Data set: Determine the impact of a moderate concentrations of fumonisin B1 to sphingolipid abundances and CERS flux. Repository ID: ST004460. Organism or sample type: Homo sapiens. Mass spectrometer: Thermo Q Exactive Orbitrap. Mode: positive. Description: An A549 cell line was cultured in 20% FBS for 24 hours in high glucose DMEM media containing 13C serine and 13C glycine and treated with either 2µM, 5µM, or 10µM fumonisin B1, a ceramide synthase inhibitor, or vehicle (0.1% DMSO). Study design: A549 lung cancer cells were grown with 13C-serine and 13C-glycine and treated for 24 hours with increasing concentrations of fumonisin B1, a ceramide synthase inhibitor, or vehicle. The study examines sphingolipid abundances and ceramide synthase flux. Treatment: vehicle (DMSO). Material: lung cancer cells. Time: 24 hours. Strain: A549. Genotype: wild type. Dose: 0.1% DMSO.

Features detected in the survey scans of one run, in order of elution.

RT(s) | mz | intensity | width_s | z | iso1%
775 | 632.625 | 4.5e5 | 4 | - | -
775 | 1012.729 | 3.7e5 | 4 | 1 | 67
775 | 868.619 | 2.5e5 | 4 | - | -
775 | 940.554 | 1.7e5 | 4 | - | -
775 | 803.693 | 1.1e6 | 6 | 1 | 34
775 | 794.678 | 1.1e6 | 5 | 1 | 46
775 | 802.689 | 6.1e5 | 5 | - | -
775 | 827.631 | 5.4e5 | 5 | - | -
775 | 810.756 | 4.9e5 | 22 | - | -
775 | 748.586 | 3.7e5 | 4 | 1 | 51
775 | 648.630 | 2.8e5 | 4 | - | -
775 | 615.571 | 2.5e5 | 13 | - | -
775 | 828.695 | 2.2e5 | 5 | - | -
775 | 717.677 | 1.8e5 | 4 | - | -
776 | 698.255 | 1.1e6 | 5 | 1 | 58
776 | 888.646 | 1.0e6 | 8 | 1 | 55
776 | 752.714 | 3.5e5 | 14 | - | -
776 | 600.520 | 2.6e5 | 10 | - | -
776 | 771.640 | 2.2e5 | 4 | - | -
776 | 762.592 | 4.3e5 | 16 | - | -
776 | 763.642 | 2.5e5 | 6 | - | -
776 | 696.666 | 2.5e5 | 30 | - | -
776 | 972.735 | 2.2e5 | 5 | - | -
776 | 1587.313 | 1.7e5 | 3 | 1 | 111
777 | 852.646 | 8.8e5 | 7 | - | -
777 | 1600.348 | 3.2e5 | 5 | 1 | 154
777 | 1231.005 | 2.5e5 | 4 | 2 | 90
777 | 1544.254 | 2.3e5 | 4 | - | -
777 | 399.251 | 2.3e5 | 46 | - | -
777 | 1648.349 | 2.3e5 | 4 | - | -
777 | 1234.026 | 1.9e5 | 6 | - | -
777 | 776.593 | 1.8e5 | 6 | - | -
777 | 1077.310 | 5.5e5 | 5 | - | -
777 | 634.613 | 5.0e5 | 5 | - | -
777 | 1243.010 | 3.0e5 | 5 | 2 | 113
777 | 869.674 | 2.8e5 | 8 | - | -
777 | 1603.303 | 2.7e5 | 4 | 1 | 60
777 | 1568.252 | 1.9e5 | 3 | 1 | 121
777 | 871.637 | 1.8e5 | 9 | - | -
777 | 576.572 | 1.7e5 | 5 | - | -
778 | 1628.370 | 1.6e6 | 5 | 1 | 103
778 | 853.649 | 1.1e6 | 7 | 1 | 37
778 | 506.530 | 9.5e5 | 5 | 1 | 36
778 | 821.734 | 9.1e5 | 7 | - | -
778 | 1626.366 | 8.8e5 | 5 | 1 | 109
778 | 758.596 | 3.9e5 | 12 | - | -
778 | 1060.284 | 3.1e5 | 6 | 1 | 71
778 | 1570.271 | 2.4e5 | 5 | - | -
778 | 843.715 | 1.6e5 | 4 | - | -
778 | 796.667 | 1.6e6 | 6 | 1 | 56
778 | 1368.385 | 5.0e5 | 5 | 1 | 116
778 | 1635.422 | 3.4e5 | 4 | 1 | 125
778 | 762.637 | 3.2e5 | 8 | - | -
778 | 1232.521 | 3.1e5 | 5 | 2 | 88
778 | 1649.346 | 2.9e5 | 5 | 1 | 155
778 | 778.600 | 2.7e5 | 5 | - | -
778 | 427.323 | 2.5e5 | 3 | - | -
778 | 846.705 | 2.2e5 | 6 | - | -
778 | 919.678 | 1.7e5 | 4 | - | -
778 | 1640.362 | 1.6e5 | 5 | - | -
779 | 636.620 | 3.5e5 | 5 | - | -
779 | 589.519 | 2.9e5 | 6 | - | -
779 | 1593.267 | 2.9e5 | 5 | 1 | 91
779 | 1078.314 | 2.8e5 | 3 | - | -
779 | 802.661 | 2.3e5 | 13 | - | -
779 | 904.682 | 2.1e5 | 4 | - | -
779 | 1442.326 | 2.0e5 | 3 | - | -
779 | 834.162 | 1.7e5 | 6 | - | -
779 | 748.542 | 1.6e5 | 10 | - | -
779 | 851.641 | 1.2e6 | 7 | - | -
779 | 860.697 | 3.0e5 | 7 | 1 | 62
779 | 635.617 | 2.6e5 | 7 | - | -
779 | 1242.506 | 2.6e5 | 4 | - | -
779 | 624.557 | 2.4e5 | 8 | - | -
779 | 771.610 | 2.1e5 | 7 | - | -
779 | 426.319 | 1.9e5 | 9 | - | -
779 | 792.568 | 1.6e5 | 16 | - | -
780 | 1462.301 | 5.3e5 | 4 | 1 | 87
780 | 612.641 | 3.8e5 | 5 | - | -
780 | 336.202 | 1.7e5 | 18 | - | -
780 | 1440.321 | 1.5e5 | 7 | - | -
780 | 1254.277 | 3.6e5 | 3 | 1 | 63
780 | 579.621 | 2.5e5 | 4 | - | -
780 | 1404.175 | 2.5e5 | 4 | 1 | 76
780 | 1571.275 | 2.0e5 | 6 | 1 | 56
780 | 391.284 | 1.6e5 | 54 | - | -
781 | 608.625 | 1.9e6 | 5 | - | -
781 | 591.621 | 1.5e6 | 5 | 1 | 44
781 | 626.636 | 1.2e6 | 5 | - | -
781 | 1276.259 | 6.6e5 | 4 | 1 | 109
781 | 870.635 | 2.9e5 | 9 | - | -
781 | 922.651 | 2.5e5 | 7 | - | -
781 | 750.545 | 2.3e5 | 13 | - | -
781 | 1590.288 | 1.9e5 | 5 | - | -
781 | 313.274 | 1.7e6 | 5 | 1 | 19
781 | 648.618 | 5.1e5 | 4 | - | -
781 | 665.598 | 4.8e5 | 5 | 1 | 44
781 | 1218.132 | 4.2e5 | 4 | 1 | 77
781 | 893.627 | 3.4e5 | 14 | - | -
781 | 569.515 | 2.0e5 | 4 | - | -
781 | 725.532 | 1.9e5 | 28 | - | -
782 | 806.608 | 1.4e6 | 5 | 1 | 52
782 | 811.760 | 2.8e5 | 21 | - | -
782 | 669.546 | 2.1e5 | 6 | - | -
782 | 1160.004 | 2.0e5 | 2 | - | -
782 | 691.528 | 1.9e5 | 6 | - | -
782 | 829.591 | 1.7e5 | 5 | - | -
782 | 800.655 | 1.8e6 | 13 | 1 | 51
782 | 796.584 | 1.1e6 | 6 | 1 | 46
782 | 633.582 | 8.9e5 | 7 | 1 | 39
782 | 854.665 | 6.8e5 | 10 | 1 | 52
782 | 686.572 | 6.1e5 | 7 | 1 | 46
782 | 938.662 | 1.6e5 | 4 | - | -
783 | 918.850 | 2.5e5 | 63 | - | -
783 | 607.471 | 2.3e5 | 6 | - | -
783 | 793.712 | 1.6e5 | 10 | - | -
783 | 828.589 | 2.6e5 | 10 | - | -
783 | 766.574 | 2.1e5 | 12 | - | -
783 | 603.591 | 2.1e5 | 8 | - | -
783 | 818.566 | 1.8e5 | 5 | - | -
784 | 894.630 | 2.2e5 | 16 | - | -
784 | 896.636 | 1.9e5 | 5 | - | -
785 | 940.740 | 3.8e5 | 10 | - | -
785 | 792.708 | 2.6e5 | 9 | - | -
785 | 786.684 | 2.2e5 | 4 | - | -
785 | 920.646 | 1.8e5 | 12 | 1 | 53
785 | 1131.298 | 1.8e5 | 7 | 1 | 71
785 | 843.696 | 1.6e5 | 5 | - | -
786 | 866.724 | 7.4e5 | 13 | - | -
786 | 895.633 | 2.7e5 | 15 | - | -
786 | 475.415 | 2.3e5 | 4 | - | -
786 | 940.835 | 1.9e5 | 41 | - | -
787 | 548.505 | 1.9e6 | 4 | 1 | 33
787 | 579.583 | 6.0e5 | 6 | 1 | 41
787 | 602.588 | 3.9e5 | 9 | - | -
787 | 786.638 | 3.6e5 | 6 | - | -
787 | 553.460 | 3.5e5 | 5 | 1 | 39
787 | 904.682 | 1.8e5 | 10 | - | -
787 | 867.728 | 5.2e5 | 12 | 1 | 29
787 | 941.743 | 2.8e5 | 9 | - | -
787 | 832.716 | 2.6e5 | 5 | - | -
787 | 854.604 | 2.4e5 | 10 | - | -
787 | 974.752 | 2.3e5 | 4 | 1 | 64
787 | 725.398 | 1.8e5 | 4 | - | -
787 | 678.640 | 1.8e5 | 5 | - | -
787 | 927.743 | 1.7e5 | 14 | 1 | 66
787 | 641.512 | 1.6e5 | 5 | - | -
787 | 919.853 | 1.6e5 | 31 | - | -
788 | 842.711 | 8.1e5 | 4 | - | -
788 | 794.644 | 2.9e5 | 8 | 1 | 69
789 | 864.694 | 2.1e5 | 7 | - | -
789 | 915.666 | 1.8e5 | 10 | - | -
789 | 633.486 | 7.5e5 | 5 | 1 | 40
789 | 861.683 | 5.1e5 | 8 | - | -
790 | 890.818 | 8.5e5 | 49 | - | -
790 | 1212.037 | 4.8e5 | 5 | 1 | 83
790 | 798.684 | 4.6e5 | 6 | 1 | 57
790 | 595.531 | 4.4e5 | 6 | 1 | 39
790 | 822.600 | 4.2e5 | 9 | 1 | 73
790 | 712.589 | 3.9e5 | 6 | 1 | 48
790 | 820.664 | 3.4e5 | 6 | 1 | 48
790 | 780.673 | 2.5e5 | 5 | 1 | 78
790 | 693.638 | 2.3e5 | 16 | - | -
790 | 697.591 | 2.0e5 | 13 | 1 | 72
790 | 832.623 | 1.9e5 | 6 | - | -
790 | 840.705 | 1.7e6 | 7 | - | -
790 | 811.668 | 8.3e5 | 6 | 1 | 67
790 | 863.690 | 4.3e5 | 8 | - | -
790 | 659.598 | 4.3e5 | 10 | - | -
790 | 627.536 | 3.9e5 | 21 | - | -
790 | 910.787 | 3.6e5 | 16 | 1 | 61
790 | 872.652 | 2.2e5 | 8 | 1 | 78
790 | 645.546 | 2.0e5 | 11 | - | -
790 | 828.706 | 2.0e5 | 4 | - | -
790 | 1207.081 | 1.6e5 | 3 | 1 | 80
791 | 862.688 | 3.3e5 | 8 | - | -
791 | 829.709 | 3.1e5 | 5 | - | -
791 | 494.530 | 2.5e5 | 7 | - | -
791 | 361.274 | 1.8e5 | 10 | - | -
791 | 628.603 | 1.5e6 | 5 | 1 | 43
791 | 803.628 | 5.8e5 | 11 | 1 | 24
791 | 668.596 | 5.2e5 | 5 | 1 | 56
791 | 692.635 | 4.2e5 | 15 | - | -
792 | 864.647 | 1.7e6 | 8 | 1 | 58
792 | 646.614 | 8.8e5 | 6 | 1 | 56
792 | 738.735 | 2.1e5 | 7 | - | -
792 | 660.602 | 1.7e5 | 9 | - | -
792 | 804.590 | 5.3e5 | 7 | 1 | 57
793 | 880.621 | 2.1e5 | 8 | - | -
793 | 826.705 | 1.6e5 | 4 | - | -
793 | 788.654 | 3.4e5 | 9 | - | -
793 | 880.680 | 2.9e5 | 8 | 1 | 62
793 | 1071.332 | 1.5e5 | 4 | - | -
794 | 891.821 | 5.8e5 | 37 | - | -
794 | 848.605 | 1.8e5 | 4 | - | -
794 | 830.666 | 1.6e5 | 2 | - | -
794 | 823.667 | 1.9e6 | 8 | 1 | 52
794 | 826.624 | 1.2e6 | 5 | 1 | 44
794 | 670.635 | 1.9e5 | 7 | - | -
795 | 855.684 | 1.5e6 | 8 | 1 | 43
795 | 839.688 | 1.1e6 | 5 | 1 | 52
795 | 824.619 | 9.7e5 | 5 | 1 | 67
795 | 903.743 | 6.0e5 | 23 | - | -
795 | 686.572 | 3.5e5 | 5 | 1 | 44
795 | 827.674 | 2.5e5 | 6 | - | -
795 | 1206.301 | 1.9e5 | 5 | - | -
795 | 846.600 | 1.8e5 | 4 | - | -
795 | 854.684 | 1.1e6 | 8 | - | -
795 | 622.605 | 4.5e5 | 5 | 1 | 51
795 | 621.601 | 3.1e5 | 6 | - | -
795 | 683.598 | 2.6e5 | 6 | 1 | 60
795 | 892.825 | 2.0e5 | 20 | - | -
795 | 881.625 | 1.8e5 | 11 | - | -
795 | 640.615 | 1.6e5 | 5 | - | -
796 | 332.321 | 1.6e6 | 5 | 1 | 27
796 | 676.533 | 1.1e6 | 5 | 1 | 43
796 | 654.598 | 8.7e5 | 5 | - | -
796 | 1298.129 | 4.6e5 | 4 | 1 | 85
796 | 644.562 | 2.2e5 | 7 | - | -
796 | 1223.327 | 1.5e5 | 5 | - | -
797 | 368.321 | 2.0e6 | 5 | 1 | 24
797 | 866.648 | 4.9e5 | 6 | - | -
797 | 868.656 | 4.2e5 | 6 | 1 | 46
797 | 908.634 | 1.9e5 | 7 | - | -
797 | 685.614 | 1.8e5 | 8 | - | -
797 | 625.520 | 1.7e5 | 15 | - | -
797 | 666.641 | 5.5e5 | 5 | 1 | 55
797 | 904.746 | 4.2e5 | 25 | - | -
797 | 637.571 | 3.2e5 | 6 | - | -
797 | 1488.247 | 3.2e5 | 4 | 1 | 76
797 | 901.797 | 2.3e5 | 19 | - | -
797 | 649.519 | 2.1e5 | 15 | - | -
797 | 619.561 | 1.9e5 | 6 | - | -
797 | 492.427 | 1.7e5 | 265 | - | -
798 | 630.620 | 7.7e5 | 5 | 1 | 62
798 | 1680.371 | 6.2e5 | 4 | 1 | 88
798 | 659.553 | 3.8e5 | 6 | - | -
798 | 1678.364 | 2.6e5 | 5 | 1 | 131
798 | 1281.098 | 1.7e5 | 4 | 1 | 89
798 | 1656.378 | 3.0e5 | 4 | 1 | 121
798 | 737.758 | 1.9e5 | 6 | - | -
799 | 784.624 | 3.0e5 | 5 | 1 | 51
799 | 886.787 | 2.8e5 | 32 | - | -
799 | 732.591 | 2.8e5 | 6 | 1 | 60
799 | 621.547 | 1.9e5 | 8 | - | -
799 | 804.650 | 1.6e5 | 8 | 1 | 65
799 | 762.602 | 1.6e5 | 12 | - | -
799 | 643.528 | 1.7e6 | 8 | 1 | 46
799 | 852.640 | 1.3e6 | 6 | 1 | 46
799 | 850.634 | 9.5e5 | 7 | 1 | 68
799 | 857.713 | 3.4e5 | 14 | 1 | 63
799 | 867.651 | 2.1e5 | 6 | - | -
800 | 849.683 | 5.7e5 | 9 | - | -
800 | 1237.343 | 3.6e5 | 4 | 1 | 30
800 | 827.638 | 2.4e5 | 9 | - | -
800 | 689.592 | 2.3e5 | 7 | - | -
800 | 709.614 | 1.9e5 | 6 | 1 | 50
800 | 809.627 | 1.7e5 | 10 | - | -
800 | 741.711 | 2.8e5 | 8 | 1 | 42
800 | 905.697 | 2.6e5 | 9 | - | -
800 | 736.755 | 2.6e5 | 7 | - | -
800 | 630.610 | 2.2e5 | 6 | - | -
800 | 874.622 | 2.0e5 | 7 | 1 | 57
800 | 872.616 | 1.8e5 | 7 | 1 | 75
800 | 793.713 | 1.7e5 | 18 | - | -
800 | 659.502 | 1.7e5 | 8 | - | -
801 | 876.690 | 3.2e5 | 8 | 1 | 70
801 | 838.706 | 2.3e5 | 5 | - | -
801 | 671.562 | 1.7e5 | 12 | - | -
801 | 970.736 | 1.6e5 | 36 | - | -
801 | 662.573 | 1.4e6 | 5 | 1 | 52
801 | 667.528 | 7.5e5 | 6 | 1 | 49
801 | 826.673 | 6.6e5 | 13 | - | -
801 | 854.709 | 4.6e5 | 6 | 1 | 54
801 | 645.546 | 4.5e5 | 5 | 1 | 45
802 | 616.603 | 3.8e5 | 6 | 1 | 46
802 | 914.663 | 3.2e5 | 8 | 1 | 64
802 | 960.803 | 1.8e5 | 16 | - | -
802 | 826.635 | 4.3e5 | 9 | - | -
802 | 341.305 | 3.5e5 | 7 | - | -
802 | 1442.404 | 3.2e5 | 4 | - | -
802 | 969.733 | 2.7e5 | 27 | - | -
802 | 628.539 | 1.7e5 | 21 | - | -
803 | 1443.405 | 4.8e5 | 5 | 1 | 98
803 | 565.520 | 4.3e5 | 6 | 1 | 44
803 | 600.557 | 3.1e5 | 7 | 1 | 44
803 | 605.512 | 2.4e5 | 5 | 1 | 47
803 | 887.790 | 2.0e5 | 27 | - | -
803 | 942.696 | 1.6e5 | 23 | - | -
803 | 906.699 | 1.6e5 | 13 | - | -
803 | 999.822 | 8.0e5 | 21 | 1 | 41
804 | 931.853 | 1.8e5 | 37 | - | -
804 | 830.666 | 6.7e5 | 11 | - | -
804 | 890.663 | 5.8e5 | 14 | 1 | 52
804 | 790.624 | 2.3e5 | 17 | - | -
805 | 838.670 | 1.5e5 | 5 | - | -
805 | 780.589 | 7.3e5 | 7 | 1 | 40
805 | 802.571 | 2.0e5 | 7 | - | -
806 | 870.687 | 6.0e5 | 14 | - | -
806 | 646.614 | 1.2e6 | 6 | 1 | 56
806 | 953.758 | 8.2e5 | 27 | 1 | 70
806 | 664.625 | 5.4e5 | 5 | 1 | 55
806 | 686.606 | 5.0e5 | 5 | 1 | 48
807 | 998.819 | 1.1e6 | 21 | - | -
807 | 952.835 | 9.8e5 | 25 | 1 | 72
807 | 776.654 | 7.6e5 | 9 | 1 | 55
807 | 734.739 | 2.4e5 | 8 | 1 | 38
808 | 615.581 | 1.2e6 | 7 | 1 | 35
808 | 831.668 | 3.6e5 | 10 | - | -
808 | 693.543 | 2.0e5 | 7 | - | -
808 | 820.659 | 1.9e5 | 8 | - | -
808 | 798.636 | 1.6e5 | 8 | 1 | 53
808 | 717.713 | 2.3e5 | 10 | - | -
809 | 310.311 | 3.4e5 | 6 | - | -
809 | 815.638 | 1.8e5 | 8 | - | -
809 | 778.660 | 1.6e5 | 5 | - | -
810 | 918.696 | 1.2e6 | 11 | 1 | 58
810 | 634.641 | 9.5e5 | 5 | 1 | 43
810 | 870.740 | 1.5e5 | 9 | - | -
810 | 794.688 | 1.7e6 | 6 | 1 | 78
810 | 647.574 | 1.4e6 | 19 | 1 | 48
810 | 632.634 | 7.8e5 | 5 | 1 | 60
810 | 772.275 | 7.6e5 | 5 | 1 | 65
810 | 972.803 | 7.2e5 | 15 | 1 | 62
810 | 692.656 | 2.2e5 | 7 | - | -
810 | 652.652 | 2.1e5 | 6 | - | -
810 | 852.660 | 1.8e5 | 3 | - | -
810 | 570.542 | 1.6e5 | 14 | - | -
811 | 652.533 | 1.3e6 | 5 | 1 | 47
811 | 800.654 | 1.2e6 | 9 | 1 | 56
811 | 629.551 | 3.2e5 | 9 | 1 | 47
811 | 694.518 | 2.2e5 | 5 | - | -
811 | 822.636 | 2.1e5 | 9 | 1 | 52
811 | 1257.192 | 1.9e5 | 4 | - | -
811 | 718.562 | 1.8e5 | 5 | - | -
811 | 940.678 | 1.7e5 | 7 | - | -
811 | 632.532 | 1.6e5 | 7 | - | -
811 | 1250.130 | 1.2e6 | 4 | 1 | 80
811 | 856.680 | 1.0e6 | 8 | 1 | 58
811 | 630.598 | 9.7e5 | 5 | - | -
811 | 595.560 | 9.0e5 | 5 | - | -
811 | 614.577 | 8.8e5 | 5 | - | -
811 | 591.535 | 5.5e5 | 8 | 1 | 44
811 | 635.553 | 5.4e5 | 5 | - | -
811 | 1245.174 | 5.2e5 | 4 | 1 | 88
811 | 626.573 | 5.1e5 | 7 | 1 | 45
811 | 760.623 | 3.5e5 | 7 | 1 | 51
811 | 331.315 | 2.3e5 | 5 | - | -
811 | 343.315 | 1.9e5 | 5 | - | -
811 | 1449.255 | 1.7e5 | 3 | 1 | 132
811 | 976.825 | 1.7e5 | 18 | - | -
812 | 1300.146 | 4.5e5 | 4 | 1 | 82
812 | 1460.329 | 4.1e5 | 5 | 1 | 91
812 | 805.708 | 8.4e5 | 7 | 1 | 44
812 | 803.701 | 5.7e5 | 5 | - | -
812 | 988.928 | 5.2e5 | 66 | - | -
812 | 1455.373 | 3.4e5 | 6 | 1 | 105
812 | 1261.145 | 2.7e5 | 6 | 1 | 89
812 | 874.669 | 2.4e5 | 9 | - | -
812 | 1256.190 | 2.4e5 | 3 | - | -
812 | 643.604 | 2.0e5 | 5 | - | -
812 | 362.217 | 1.6e5 | 36 | - | -
813 | 642.619 | 1.9e6 | 16 | 1 | 46
813 | 646.582 | 1.7e6 | 5 | 1 | 38
813 | 847.761 | 1.5e6 | 16 | - | -
813 | 394.337 | 6.9e5 | 5 | 1 | 40
813 | 556.536 | 6.6e5 | 16 | 1 | 47
813 | 702.549 | 6.4e5 | 5 | 1 | 50
813 | 680.613 | 4.5e5 | 5 | - | -
813 | 785.626 | 4.0e5 | 9 | - | -
813 | 822.710 | 2.3e5 | 5 | - | -
813 | 955.765 | 2.3e5 | 27 | - | -
813 | 663.587 | 2.1e5 | 4 | - | -
813 | 871.813 | 2.0e5 | 15 | - | -
813 | 1404.266 | 1.9e5 | 8 | 1 | 133
813 | 669.544 | 1.8e5 | 8 | - | -
813 | 685.568 | 1.8e5 | 4 | - | -
813 | 1505.390 | 1.6e5 | 3 | 1 | 96
813 | 568.535 | 2.0e6 | 16 | 1 | 41
813 | 966.756 | 5.9e5 | 9 | 1 | 78
813 | 860.695 | 2.6e5 | 5 | 1 | 64
813 | 1267.205 | 2.4e5 | 12 | 1 | 93
813 | 806.605 | 2.0e5 | 8 | - | -
813 | 984.808 | 1.6e5 | 7 | - | -
814 | 647.671 | 5.9e5 | 7 | 1 | 52
814 | 840.720 | 4.8e5 | 5 | - | -
814 | 980.857 | 3.3e5 | 40 | - | -
814 | 832.716 | 1.9e5 | 3 | - | -
814 | 827.672 | 2.5e5 | 14 | - | -
815 | 894.696 | 1.8e6 | 12 | 1 | 58
815 | 784.623 | 8.3e5 | 9 | - | -
815 | 862.732 | 6.9e5 | 14 | 1 | 56
815 | 895.642 | 5.4e5 | 10 | - | -
815 | 664.697 | 4.7e5 | 7 | 1 | 54
815 | 916.679 | 3.5e5 | 10 | 1 | 51
815 | 684.650 | 2.9e5 | 5 | 1 | 62
815 | 878.661 | 2.1e5 | 12 | - | -
815 | 1452.256 | 1.6e5 | 4 | 1 | 104
815 | 841.696 | 1.4e6 | 8 | - | -
815 | 840.796 | 8.2e5 | 16 | - | -
